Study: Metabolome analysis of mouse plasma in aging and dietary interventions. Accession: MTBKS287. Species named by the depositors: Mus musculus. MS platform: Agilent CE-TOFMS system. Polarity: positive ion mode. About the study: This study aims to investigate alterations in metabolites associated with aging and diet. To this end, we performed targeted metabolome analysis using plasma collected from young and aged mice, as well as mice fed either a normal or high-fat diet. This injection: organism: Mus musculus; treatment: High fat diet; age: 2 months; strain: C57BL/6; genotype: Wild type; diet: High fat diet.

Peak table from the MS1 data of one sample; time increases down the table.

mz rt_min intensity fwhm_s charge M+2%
425.220 40.27 6.4e3 7 - -
251.067 40.27 2.6e3 14 - -
67.021 40.31 3.3e3 9 - -
66.705 40.32 4.2e3 5 - -
83.149 40.32 2.6e3 46 - -
68.019 40.33 4.4e3 6 - -
135.024 40.33 3.0e3 6 - -
87.081 40.35 2.6e3 14 - -
64.017 40.37 3.1e3 26 - -
107.073 40.38 3.3e3 7 - -
84.959 40.38 2.4e3 4 - -
165.063 40.39 6.7e3 91 1 -
116.991 40.39 5.8e3 5 - -
68.023 40.39 4.1e3 6 - -
385.291 40.39 2.7e3 46 - -
163.987 40.39 2.3e3 7 - -
162.991 40.41 4.7e3 3 - -
84.962 40.42 2.9e3 3 - -
297.245 40.42 2.6e3 34 - -
161.055 40.42 2.2e3 7 - -
64.970 40.43 2.7e3 8 - -
66.889 40.44 3.5e3 7 - -
66.606 40.45 4.5e3 5 - -
73.064 40.47 6.6e3 279 - -
66.516 40.47 5.3e3 9 - -
64.849 40.47 2.2e3 6 - -
66.681 40.48 4.4e3 8 - -
129.033 40.49 5.8e3 74 - -
66.662 40.49 4.5e3 11 - -
355.288 40.52 5.9e3 5 - -
311.261 40.52 4.6e3 5 - -
67.238 40.52 3.0e3 6 - -
84.962 40.53 2.7e3 11 - -
267.229 40.53 2.5e3 7 - -
66.253 40.54 8.0e3 7 - -
116.996 40.55 5.0e3 18 - -
182.033 40.57 3.2e3 19 - -
135.027 40.57 3.0e3 12 - -
68.023 40.58 3.8e3 5 - -
64.019 40.58 2.8e3 7 - -
